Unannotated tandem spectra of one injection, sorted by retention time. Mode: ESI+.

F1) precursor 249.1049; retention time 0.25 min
"110.0663","36.9";
"144.0425","41.3";
"159.0064","37.7";
"181.9611","82.6";
"189.0278","46.4";
"190.0015","100.0";
"191.1083","46.4";
"207.0193","34.0";
"222.0400","34.8";
"232.0599","38.4"

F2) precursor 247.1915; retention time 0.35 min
"116.0324","65.7";
"118.0832","100.0";
"146.1133","59.8";
"160.0621","59.8";
"185.0502","48.0";
"185.0827","50.0";
"193.0083","53.0";
"210.0495","48.0";
"229.2103","50.0";
"230.1043","54.9"

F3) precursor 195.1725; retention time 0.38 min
"119.0510","78.3";
"133.0877","62.3";
"137.0370","84.1";
"137.0556","72.5";
"142.0079","100.0";
"155.0618","66.7";
"174.9887","63.8";
"175.0545","84.1";
"177.0056","63.8";
"177.0876","69.6"

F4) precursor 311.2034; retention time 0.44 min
"119.0507","51.6";
"121.0828","64.5";
"123.0483","64.5";
"130.0496","50.5";
"137.0605","62.4";
"183.0853","46.2";
"197.9833","54.8";
"248.0876","100.0";
"266.1638","45.2";
"276.0944","48.4"

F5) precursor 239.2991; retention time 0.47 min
"94.8887","43.4";
"95.0865","18.6";
"120.0783","100.0";
"130.0473","46.9";
"130.1063","8.9";
"167.0321","40.7";
"170.0130","35.4";
"205.0220","46.9";
"219.1972","11.5";
"237.1196","33.6"

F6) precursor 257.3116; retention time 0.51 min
"197.1261","43.5";
"202.1884","46.7";
"211.0953","51.1";
"214.1186","51.1";
"214.9888","45.7";
"219.2103","55.4";
"224.0614","46.7";
"239.1525","100.0";
"241.1816","47.8";
"242.0508","58.7"

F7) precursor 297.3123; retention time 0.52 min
"103.0731","30.0";
"137.9940","30.0";
"149.1820","30.0";
"162.1436","28.8";
"188.0593","25.9";
"233.0498","25.9";
"239.2343","100.0";
"252.9694","25.3";
"257.2491","50.0";
"275.2685","29.4"

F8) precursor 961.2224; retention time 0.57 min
"461.8222","100.0";
"520.9510","85.1";
"665.2288","82.9";
"749.5140","76.6";
"793.4600","95.8";
"795.6026","78.7";
"812.0874","85.1";
"819.1740","97.8";
"851.9700","89.4";
"868.4393","82.9"

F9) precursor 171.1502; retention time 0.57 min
"99.9913","43.0";
"114.0880","49.0";
"115.0508","100.0";
"118.0453","54.0";
"123.0415","47.0";
"129.0574","26.0";
"134.9371","29.0";
"151.9776","44.0";
"169.0440","34.0";
"169.0828","44.0"

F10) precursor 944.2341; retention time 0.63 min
"384.0935","75.4";
"651.9883","70.8";
"660.1176","83.1";
"734.7597","73.9";
"752.4979","72.3";
"781.4113","100.0";
"789.0169","100.0";
"836.9312","78.5";
"847.0936","72.3";
"851.9363","63.1"

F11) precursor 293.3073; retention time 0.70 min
"117.9937","24.1";
"142.1174","25.1";
"160.1317","100.0";
"215.0224","31.6";
"233.9409","23.5";
"247.0203","28.9";
"247.1016","44.9";
"247.2173","29.4";
"273.2135","33.7";
"277.1135","28.9"

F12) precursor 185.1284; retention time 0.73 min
"86.0213","29.5";
"118.0628","60.9";
"129.0782","41.7";
"142.9576","29.5";
"145.9281","50.6";
"145.9529","39.1";
"146.0589","34.0";
"153.9741","28.9";
"163.9352","28.2";
"183.0975","100.0"

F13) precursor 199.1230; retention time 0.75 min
"101.0591","68.0";
"113.0600","82.0";
"123.1170","76.0";
"125.0187","62.0";
"139.0717","100.0";
"158.0002","70.0";
"158.0177","72.0";
"159.0173","92.0";
"181.0854","82.0";
"183.1424","98.0"

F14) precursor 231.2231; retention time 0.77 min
"113.9674","39.5";
"118.0868","34.9";
"128.9517","40.3";
"183.1088","100.0";
"189.9601","35.7";
"193.1089","34.1";
"212.1670","35.7";
"216.0131","34.9";
"229.1211","34.9";
"229.1518","67.4"

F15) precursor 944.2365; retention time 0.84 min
"183.0967","100.0";
"249.0547","75.0";
"516.9324","68.7";
"559.1528","81.3";
"656.4690","91.6";
"678.0049","77.1";
"719.7633","68.7";
"754.4335","97.9";
"760.4137","72.9";
"841.1007","70.8"

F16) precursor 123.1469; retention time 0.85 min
"121.0810","100.0"

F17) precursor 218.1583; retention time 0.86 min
"109.0216","100.0";
"128.0720","76.3";
"130.0341","65.4";
"157.0835","78.2";
"161.0261","49.1";
"174.9949","94.5";
"176.9694","78.2";
"178.1174","80.0";
"184.1159","81.8";
"188.0599","90.9"

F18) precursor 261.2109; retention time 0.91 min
"114.9362","49.0";
"132.1006","100.0";
"134.0471","45.0";
"143.1089","51.0";
"169.0811","45.0";
"214.1080","56.0";
"215.1428","49.0";
"243.1801","60.0";
"244.0684","50.0";
"245.1763","50.0"

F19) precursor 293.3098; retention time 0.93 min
"76.9258","12.5";
"132.1004","14.9";
"160.1321","100.0";
"162.0758","11.3";
"182.0831","12.5";
"217.0763","12.5";
"220.0652","13.0";
"241.0589","11.0";
"277.1148","13.9";
"284.0611","11.0"

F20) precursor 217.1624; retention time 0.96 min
"174.9897","91.8";
"179.0669","57.1";
"183.1157","100.0";
"184.9892","73.5";
"186.9321","83.7";
"215.1058","100.0"

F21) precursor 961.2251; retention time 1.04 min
"689.0750","100.0";
"762.5106","49.4";
"767.8663","48.3";
"773.9216","40.4";
"808.9912","56.2";
"822.9227","42.7";
"876.4119","39.3";
"908.5832","47.2";
"921.9113","46.1";
"940.0648","58.4"

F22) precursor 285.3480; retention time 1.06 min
"105.0709","98.2";
"167.1432","83.4";
"191.1744","77.8";
"213.1826","88.9";
"215.0461","85.2";
"222.9761","85.2";
"229.1150","100.0";
"229.2204","100.0";
"243.0492","75.9";
"283.0989","79.6"

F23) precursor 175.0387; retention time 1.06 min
"112.1119","47.1";
"113.0684","38.2";
"114.0917","100.0";
"128.9810","38.2";
"140.1037","39.2";
"155.0699","53.9";
"155.1096","43.1";
"157.0868","40.2";
"158.0025","44.1";
"173.0787","96.1"

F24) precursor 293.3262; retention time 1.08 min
"140.1083","38.8";
"160.1300","100.0";
"161.1389","39.5";
"165.0504","25.6";
"198.8694","29.5";
"226.9903","27.9";
"237.0036","34.9";
"249.0857","30.2";
"251.0997","35.7";
"273.2152","68.2"

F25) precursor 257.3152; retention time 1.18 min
"97.0662","66.1";
"137.9615","77.4";
"164.9866","83.8";
"191.0266","69.3";
"192.1945","64.5";
"196.9770","98.4";
"207.1048","83.8";
"214.0666","69.3";
"219.1948","100.0";
"242.9374","64.5"

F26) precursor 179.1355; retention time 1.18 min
"107.0896","73.9";
"117.9333","100.0";
"124.0460","73.9";
"136.0795","44.6";
"139.9624","72.3";
"142.9824","46.2";
"153.1357","72.3";
"159.9470","66.2";
"160.9628","58.5";
"171.0815","81.6"

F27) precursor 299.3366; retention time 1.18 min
"95.0848","35.0";
"135.1109","34.3";
"156.0402","35.0";
"157.1284","43.8";
"158.0876","35.8";
"209.1142","43.1";
"216.1358","42.3";
"255.1044","39.4";
"257.2466","100.0";
"258.2453","50.3"

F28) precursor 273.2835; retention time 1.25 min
"113.8759","46.3";
"135.0831","49.1";
"146.9594","35.2";
"151.1451","48.1";
"159.9721","46.3";
"177.9951","44.4";
"255.1965","46.3";
"257.2438","100.0";
"271.0856","30.6";
"271.2855","41.7"

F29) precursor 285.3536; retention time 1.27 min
"117.0942","91.9";
"152.0492","85.5";
"163.1438","98.4";
"177.1598","80.6";
"181.1564","95.2";
"195.1798","100.0";
"198.0425","85.5";
"206.2209","87.1";
"229.2127","85.5";
"259.0862","100.0"

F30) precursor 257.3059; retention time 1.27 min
"102.9501","84.3";
"117.0920","100.0";
"125.0987","86.3";
"135.1155","92.2";
"139.1138","88.3";
"156.0750","86.3";
"164.0779","86.3";
"195.9172","94.2";
"199.0968","86.3";
"221.0311","90.2"

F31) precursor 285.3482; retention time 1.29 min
"97.1018","65.5";
"103.0727","82.2";
"117.0942","73.8";
"135.1133","66.7";
"136.9212","83.3";
"159.1378","61.9";
"177.1626","60.7";
"247.2490","77.4";
"265.2506","100.0";
"283.1208","69.1"

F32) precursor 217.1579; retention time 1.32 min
"100.0833","84.1";
"113.9610","65.1";
"158.1153","79.4";
"158.9672","74.6";
"170.9984","63.5";
"173.9934","52.4";
"174.9686","42.9";
"174.9918","58.7";
"179.1067","100.0";
"194.0114","60.3"

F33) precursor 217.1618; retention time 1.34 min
"136.9444","56.6";
"173.0758","100.0";
"174.9890","52.9";
"176.9348","66.1";
"181.0907","73.6";
"183.0965","83.0";
"193.0009","96.2";
"214.0230","73.6"

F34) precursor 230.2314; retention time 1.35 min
"116.0672","44.3";
"117.9355","50.0";
"130.0658","67.2";
"130.9956","70.0";
"132.1019","100.0";
"154.9807","61.5";
"165.0275","75.7";
"186.9535","50.0";
"192.0153","55.7";
"218.1679","67.2"

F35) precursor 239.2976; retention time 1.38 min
"109.0991","59.5";
"119.1291","54.8";
"180.0238","57.1";
"181.0822","97.6";
"181.1335","57.1";
"186.0377","57.1";
"223.1216","69.0";
"231.0285","76.2";
"237.0282","100.0";
"237.1814","54.8"

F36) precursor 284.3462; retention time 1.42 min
"102.0618","78.9";
"103.0729","92.3";
"121.1029","80.8";
"131.1027","94.2";
"149.0536","80.8";
"164.9228","100.0";
"177.1732","94.2";
"195.1744","88.5";
"201.1773","90.4";
"237.2245","80.8"

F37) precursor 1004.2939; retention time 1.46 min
"144.8923","49.2";
"267.1653","41.7";
"313.0714","29.2";
"705.1782","30.8";
"766.3180","42.5";
"784.4922","40.0";
"826.6147","30.0";
"851.4737","36.7";
"884.3653","33.3";
"943.9977","100.0"

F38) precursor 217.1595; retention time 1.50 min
"114.0863","66.1";
"146.9981","71.2";
"174.9395","62.8";
"177.0011","74.6";
"181.9513","83.1";
"197.0442","79.7";
"204.9058","100.0";
"210.0390","67.8";
"215.0899","81.4";
"215.1366","91.6"

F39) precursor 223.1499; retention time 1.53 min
"118.0846","89.1";
"141.9587","76.4";
"158.9846","76.4";
"161.0284","72.8";
"166.0926","69.1";
"182.0935","72.8";
"189.1337","92.8";
"205.0225","70.9";
"213.9851","100.0";
"221.1494","76.4"

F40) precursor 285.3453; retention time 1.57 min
"103.0770","100.0";
"104.8895","41.7";
"123.1149","38.3";
"126.0980","40.9";
"181.1658","45.2";
"208.0052","48.7";
"242.9811","47.8";
"243.2285","60.0";
"247.2350","44.4";
"283.1527","67.8"

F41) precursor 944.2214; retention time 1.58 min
"324.9129","77.6";
"366.8335","73.5";
"384.1842","75.5";
"407.2712","79.6";
"435.9287","85.7";
"583.9121","67.4";
"604.7418","71.4";
"694.9855","81.6";
"715.8022","85.7";
"717.9067","100.0"

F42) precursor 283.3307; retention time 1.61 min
"103.0775","80.0";
"115.0683","80.0";
"167.0687","81.6";
"213.1885","86.7";
"225.1118","83.3";
"228.2245","83.3";
"229.2326","91.6";
"248.2473","85.0";
"250.2557","100.0";
"273.7495","86.7"

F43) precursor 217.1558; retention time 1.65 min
"128.9833","81.5";
"139.1069","85.2";
"144.0781","100.0";
"145.0289","81.5";
"145.0912","57.4";
"156.9589","90.8";
"171.9702","68.6";
"173.9933","85.2";
"174.0300","77.8";
"183.0992","68.6"

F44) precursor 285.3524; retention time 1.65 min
"102.0517","45.7";
"109.0984","51.1";
"110.9309","55.4";
"121.1007","60.9";
"123.0817","45.7";
"145.1175","55.4";
"157.1234","100.0";
"173.1570","51.1";
"181.0800","50.0";
"225.0400","50.0"

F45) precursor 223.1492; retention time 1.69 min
"141.9590","73.9";
"155.9958","72.4";
"165.0482","71.0";
"176.9987","72.4";
"182.9541","60.8";
"183.9703","65.2";
"205.0257","71.0";
"206.0842","100.0";
"207.0938","71.0";
"221.0670","56.5"

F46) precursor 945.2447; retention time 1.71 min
"378.8210","73.9";
"665.4374","69.5";
"670.5598","34.8";
"709.9799","60.8";
"714.9886","67.4";
"774.0779","65.2";
"855.0378","100.0";
"882.9881","43.5";
"895.3239","91.3";
"943.2355","89.1"

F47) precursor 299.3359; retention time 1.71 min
"93.0336","30.8";
"183.9865","32.2";
"199.1674","26.6";
"216.2035","29.4";
"222.0830","30.1";
"239.2361","35.0";
"240.2286","28.0";
"249.1114","33.6";
"257.2515","100.0";
"275.2531","34.3"

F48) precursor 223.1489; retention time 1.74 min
"132.0341","42.6";
"141.9577","100.0";
"142.0063","72.3";
"147.1117","46.5";
"182.9777","50.5";
"184.9810","45.6";
"194.0392","44.6";
"205.0798","49.5";
"207.0249","41.6";
"213.0985","53.5"

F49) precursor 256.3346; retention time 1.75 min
"89.0992","79.0";
"121.1008","77.2";
"163.0602","73.7";
"177.9502","82.5";
"187.1687","80.7";
"202.1212","87.7";
"211.1221","100.0";
"213.0201","84.2";
"215.0229","84.2";
"236.9367","75.4"

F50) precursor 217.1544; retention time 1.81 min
"91.0519","21.6";
"117.0598","30.3";
"144.0797","100.0";
"145.0817","23.2";
"171.0947","20.5";
"183.0267","21.6";
"183.1011","28.6";
"190.9993","20.0";
"199.9515","27.0";
"215.0929","23.2"

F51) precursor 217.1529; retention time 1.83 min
"89.9672","24.6";
"103.0553","25.6";
"132.0775","27.1";
"141.0901","25.1";
"143.0765","26.1";
"144.0795","100.0";
"147.0658","25.6";
"177.0091","28.1";
"183.1013","39.4";
"184.0403","32.0"

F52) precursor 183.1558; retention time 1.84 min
"97.0646","24.0";
"97.9654","28.6";
"111.9688","18.9";
"122.0332","21.9";
"135.1180","20.4";
"139.1140","23.5";
"141.9576","100.0";
"165.0908","19.4";
"167.0636","28.6";
"181.1659","21.9"

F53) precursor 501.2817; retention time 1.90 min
"268.1222","59.4";
"299.0258","75.3";
"351.9445","66.7";
"368.8901","71.0";
"379.1262","66.7";
"391.0828","58.0";
"438.9247","53.6";
"442.2033","78.3";
"452.1167","100.0";
"499.1490","72.5"

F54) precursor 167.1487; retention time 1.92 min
"98.9537","51.3";
"118.0370","64.1";
"121.9715","43.6";
"125.9839","70.5";
"126.0285","100.0";
"126.9909","55.1";
"141.0497","43.6";
"149.9687","61.5";
"150.0268","48.7";
"165.1271","53.9"

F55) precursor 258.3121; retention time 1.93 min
"97.0429","95.5";
"117.0985","93.4";
"121.1028","97.8";
"139.0364","97.8";
"139.1044","100.0";
"147.0198","91.1";
"167.0762","97.8";
"198.0929","93.4";
"223.0414","84.5";
"223.9874","93.4"

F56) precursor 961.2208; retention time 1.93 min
"291.0791","67.9";
"325.0560","60.3";
"481.0314","73.6";
"518.4757","73.6";
"660.9318","66.0";
"763.0104","67.9";
"775.6161","62.2";
"875.8344","73.6";
"914.6630","69.8";
"928.5507","100.0"

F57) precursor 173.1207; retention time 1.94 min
"131.9287","74.4";
"138.9496","72.3";
"154.0877","100.0";
"158.1127","100.0";
"171.0633","89.3";
"171.0997","100.0"

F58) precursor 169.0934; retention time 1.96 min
"111.0043","77.1";
"128.9833","82.0";
"136.9374","32.8";
"140.0684","64.0";
"141.0191","91.8";
"141.0567","96.7";
"149.9733","72.1";
"154.0285","65.6";
"167.0737","73.8";
"167.1149","100.0"

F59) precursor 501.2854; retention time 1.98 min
"94.0399","45.2";
"121.0590","45.2";
"201.0107","72.6";
"219.0799","47.4";
"248.0223","54.7";
"299.1428","100.0";
"339.9242","44.2";
"379.0914","53.7";
"403.1171","63.2";
"441.3018","52.6"

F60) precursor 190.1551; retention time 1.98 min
"102.9461","5.4";
"108.9467","22.3";
"110.9791","19.8";
"144.1005","100.0";
"144.9545","16.3";
"149.9623","32.2";
"154.0951","25.7";
"167.9746","21.8";
"171.1008","17.3";
"172.0981","20.3"

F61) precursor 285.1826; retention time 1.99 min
"95.0499","48.0";
"108.0906","38.6";
"129.9773","43.8";
"156.0750","43.8";
"171.0997","37.5";
"201.1856","48.0";
"223.0960","100.0";
"224.0947","53.2";
"243.9838","53.2";
"283.1520","43.8"

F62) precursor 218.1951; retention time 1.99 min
"105.0321","34.2";
"131.0024","35.1";
"143.0728","45.6";
"144.0774","100.0";
"157.0860","30.7";
"159.0900","39.5";
"173.1150","32.5";
"182.9296","32.5";
"183.0992","37.7";
"201.1123","50.0"

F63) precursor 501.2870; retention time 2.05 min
"111.0713","72.7";
"223.0947","70.9";
"285.0572","65.4";
"297.1395","85.4";
"319.0423","74.5";
"348.0467","69.1";
"369.1039","69.1";
"377.0173","67.3";
"395.0196","76.4";
"482.7171","100.0"

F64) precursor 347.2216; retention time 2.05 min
"84.0103","16.6";
"125.0584","15.1";
"152.8993","19.6";
"153.0530","35.6";
"154.0625","29.9";
"185.0802","100.0";
"187.0921","15.4";
"195.0685","16.9";
"277.0544","15.1";
"345.1001","24.5"

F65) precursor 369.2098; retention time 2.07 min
"105.0667","77.8";
"137.0570","87.0";
"167.0762","79.6";
"226.1457","77.8";
"235.0441","100.0";
"238.0894","81.4";
"267.1358","90.7";
"301.0697","75.9";
"315.1272","77.8";
"321.2179","94.4"

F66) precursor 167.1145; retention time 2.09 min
"98.0373","73.4";
"111.0818","93.3";
"115.0020","40.0";
"138.0480","78.4";
"141.0521","66.7";
"149.1118","78.4";
"151.0400","100.0";
"151.0851","76.7";
"151.1060","78.4";
"154.0333","93.3"

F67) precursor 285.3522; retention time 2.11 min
"130.9956","38.3";
"139.1139","28.0";
"151.0743","29.7";
"163.1515","32.0";
"169.1532","28.0";
"173.1596","32.6";
"223.0920","48.0";
"225.0788","28.6";
"247.2396","28.6";
"283.1476","100.0"

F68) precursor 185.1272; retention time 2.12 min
"97.9724","38.2";
"125.0588","38.2";
"138.0318","39.2";
"141.9592","52.0";
"142.9635","42.2";
"143.0372","38.2";
"153.0532","100.0";
"154.0606","82.4";
"155.0402","43.1";
"183.1047","52.0"

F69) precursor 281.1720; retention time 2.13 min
"169.0446","86.2";
"199.1138","93.1";
"202.0532","87.9";
"214.0522","86.2";
"232.0581","87.9";
"240.0618","91.4";
"244.0182","82.8";
"244.0584","100.0";
"250.0574","82.8";
"264.0974","81.0"

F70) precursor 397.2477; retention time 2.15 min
"80.8866","70.6";
"139.0388","82.4";
"213.8106","88.3";
"235.1114","66.2";
"236.0949","86.7";
"329.1010","70.6";
"345.1317","66.2";
"377.1375","79.4";
"387.8589","97.1";
"395.1252","100.0"

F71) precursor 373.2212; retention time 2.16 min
"120.0802","83.0";
"135.0393","76.2";
"180.2295","100.0";
"213.0809","67.8";
"259.0959","69.5";
"296.0706","86.4";
"299.0225","77.9";
"314.1214","77.9";
"324.0201","69.5";
"327.0898","69.5"

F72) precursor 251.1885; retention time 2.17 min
"100.8831","89.8";
"119.0857","98.0";
"147.9865","91.9";
"181.0451","81.7";
"188.0625","85.7";
"189.1255","98.0";
"193.0479","91.9";
"209.0308","98.0";
"214.1132","100.0";
"232.0731","81.7"

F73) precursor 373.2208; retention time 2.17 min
"101.0730","67.2";
"110.9749","67.2";
"151.0362","80.3";
"171.0997","65.6";
"187.0405","73.8";
"223.0860","72.2";
"288.9815","82.0";
"325.0237","77.1";
"325.0847","68.9";
"360.4356","100.0"

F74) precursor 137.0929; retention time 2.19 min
"94.0361","61.1";
"103.0350","81.5";
"106.0604","59.3";
"120.0802","22.2";
"122.0375","70.4";
"134.8313","100.0"

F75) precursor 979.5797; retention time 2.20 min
"214.0464","13.5";
"239.9107","14.7";
"383.0966","12.3";
"421.0308","12.0";
"501.1588","100.0";
"502.1610","45.9";
"524.9299","13.2";
"635.6013","17.7";
"670.5691","13.2";
"977.7313","12.6"

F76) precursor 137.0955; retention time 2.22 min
"122.0332","100.0"

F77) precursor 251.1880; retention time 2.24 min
"115.0534","76.6";
"115.1324","75.0";
"125.1301","73.3";
"192.9376","85.0";
"194.0504","78.3";
"200.0867","83.3";
"213.0666","81.7";
"231.0319","100.0";
"235.0476","88.3";
"249.2496","75.0"

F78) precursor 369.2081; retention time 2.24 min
"110.0697","98.2";
"167.0654","82.4";
"168.1353","94.7";
"255.0095","82.4";
"255.1334","89.5";
"281.0773","96.4";
"317.1905","100.0";
"322.2107","80.7";
"323.1579","82.4";
"326.0223","82.4"

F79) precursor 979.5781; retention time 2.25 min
"207.0708","9.1";
"208.0656","10.0";
"226.7840","10.0";
"272.9601","11.8";
"481.3203","9.6";
"501.1587","100.0";
"502.1582","37.2";
"859.0980","10.6";
"930.6697","10.4";
"977.4330","9.4"

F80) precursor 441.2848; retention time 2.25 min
"167.0714","80.0";
"205.0285","72.3";
"221.1024","70.8";
"223.0953","78.5";
"240.0867","67.7";
"268.2172","100.0";
"290.0993","72.3";
"393.0732","72.3";
"398.6555","67.7";
"403.9212","69.2"

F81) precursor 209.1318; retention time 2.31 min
"117.0900","84.2";
"147.0755","56.1";
"154.0756","94.8";
"176.0759","57.9";
"178.0777","100.0";
"181.0776","80.7";
"186.1194","75.5";
"193.1533","86.0";
"197.0276","79.0";
"207.0994","63.2"

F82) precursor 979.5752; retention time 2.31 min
"148.0278","7.3";
"295.0789","5.7";
"410.0268","6.4";
"501.1552","100.0";
"502.1017","6.4";
"502.1602","28.1";
"503.1701","15.3";
"503.2304","5.7";
"565.1448","7.5";
"737.7047","6.3"

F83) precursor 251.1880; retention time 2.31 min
"112.9902","72.3";
"122.0398","89.3";
"123.1149","67.7";
"169.0189","78.5";
"180.9999","98.5";
"184.0539","78.5";
"201.0448","63.1";
"223.0477","67.7";
"231.1014","100.0";
"249.2087","49.2"

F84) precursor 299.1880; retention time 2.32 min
"109.0341","27.0";
"185.0791","46.0";
"195.0662","33.3";
"223.0549","71.4";
"225.0701","31.2";
"255.0826","28.6";
"257.2476","74.1";
"259.0643","100.0";
"268.0674","40.2";
"297.1317","43.9"

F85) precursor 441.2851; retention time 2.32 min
"167.0714","85.0";
"182.0562","71.7";
"203.0729","73.3";
"222.8902","93.4";
"250.0765","100.0";
"270.9976","86.6";
"283.1428","85.0";
"303.0865","76.7";
"364.0948","88.4";
"394.0759","85.0"

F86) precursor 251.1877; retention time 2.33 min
"149.0804","53.9";
"164.0704","52.9";
"171.0713","51.0";
"191.0695","100.0";
"193.0315","51.0";
"193.0821","52.0";
"206.0468","59.8";
"217.0930","50.0";
"217.8801","51.0";
"247.0583","60.8"

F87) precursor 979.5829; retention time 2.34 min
"407.1306","32.6";
"501.1631","100.0";
"502.1540","49.2";
"504.1724","37.1";
"565.9678","33.3";
"608.2111","31.8";
"661.1422","35.6";
"670.1830","31.8";
"678.4764","33.3";
"977.4075","46.2"

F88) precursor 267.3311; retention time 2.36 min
"177.9639","57.9";
"203.1524","74.7";
"205.1967","57.9";
"216.9062","61.5";
"229.0521","67.5";
"231.1438","60.2";
"231.2043","59.0";
"247.1273","57.9";
"255.0667","57.9";
"265.0993","100.0"

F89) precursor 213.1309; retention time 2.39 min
"98.9695","24.8";
"118.0719","43.3";
"125.9842","27.4";
"151.1259","26.8";
"165.1045","24.8";
"166.0776","25.5";
"193.0843","42.7";
"195.1108","29.9";
"211.0926","100.0";
"211.1357","69.4"

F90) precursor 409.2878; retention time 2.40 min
"120.0803","53.9";
"147.1142","59.6";
"225.1179","60.7";
"276.3138","57.3";
"280.0807","61.8";
"312.1852","58.4";
"331.9559","59.6";
"369.0590","52.8";
"394.0839","51.7";
"407.1631","100.0"

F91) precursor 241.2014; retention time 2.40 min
"109.0986","85.1";
"111.0820","43.0";
"125.0567","39.5";
"163.0551","36.8";
"163.1161","38.6";
"197.0388","38.6";
"197.1254","66.7";
"221.0581","88.6";
"239.0955","40.4";
"239.1261","100.0"

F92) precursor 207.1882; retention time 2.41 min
"95.0462","61.4";
"123.1150","61.4";
"126.0980","64.3";
"147.1166","51.4";
"147.9722","68.6";
"151.0378","72.9";
"161.0237","74.3";
"180.0722","100.0";
"191.0655","61.4";
"205.0941","74.3"

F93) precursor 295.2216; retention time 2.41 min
"150.0661","29.4";
"151.1503","30.7";
"160.1321","100.0";
"204.9972","32.7";
"243.1550","34.6";
"249.0800","38.6";
"257.2480","52.9";
"279.1192","30.1";
"293.1001","35.3";
"293.2394","56.2"

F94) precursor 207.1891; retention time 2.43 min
"123.0399","69.0";
"123.0752","81.0";
"123.1194","63.8";
"147.0466","75.9";
"153.0522","72.4";
"174.0644","86.2";
"179.1042","72.4";
"185.0270","75.9";
"187.0654","100.0";
"188.0219","67.2"

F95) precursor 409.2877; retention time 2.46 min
"108.1487","46.9";
"210.0767","59.4";
"237.0991","47.9";
"247.9882","53.1";
"249.1113","49.0";
"268.0770","100.0";
"270.0910","55.2";
"278.1691","46.9";
"367.1386","50.0";
"378.0660","61.5"

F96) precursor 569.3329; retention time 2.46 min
"121.1008","34.2";
"181.0511","100.0";
"267.1200","47.5";
"283.1160","36.7";
"293.1405","37.5";
"309.1302","39.2";
"325.1426","39.2";
"343.0970","35.0";
"439.2422","37.5";
"494.0946","40.0"

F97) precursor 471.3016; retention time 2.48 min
"126.0264","84.5";
"126.9708","81.0";
"169.1273","86.2";
"204.8687","94.8";
"243.0858","87.9";
"244.0274","94.8";
"298.9468","82.7";
"343.1420","98.3";
"407.1063","100.0";
"426.1212","86.2"

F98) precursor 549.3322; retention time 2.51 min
"130.0635","77.4";
"170.8656","59.2";
"283.1538","77.4";
"314.0438","85.9";
"347.0826","56.3";
"349.1654","60.5";
"358.0671","64.8";
"487.1521","67.6";
"528.0162","100.0";
"547.1716","71.8"

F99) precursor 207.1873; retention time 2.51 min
"93.0718","82.3";
"95.0519","87.1";
"101.0471","33.9";
"106.0748","37.1";
"106.9928","69.3";
"144.0599","56.4";
"145.0983","59.7";
"151.0327","62.9";
"153.0274","100.0";
"199.2317","29.0"

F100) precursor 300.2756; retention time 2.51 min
"108.0782","22.0";
"152.9856","18.9";
"181.0612","18.5";
"187.8361","19.3";
"193.1337","19.7";
"245.1664","21.2";
"251.0904","19.3";
"257.2444","100.0";
"283.1913","21.2";
"285.1248","37.1"

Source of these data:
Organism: Homo sapiens
MS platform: maXis
Study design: Skin swabs from many body sites of two healthy volunteers were analysed by LC-MS/MS to map the molecular composition of the skin surface in 3D. Beauty products used by the subjects and blanks are also included.
This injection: extract: ethanol-water (1:1); material: skin swab; method: electrospray ionization (positive), C18 reverse phase, maXis Impact; clinical group: healthy
Title: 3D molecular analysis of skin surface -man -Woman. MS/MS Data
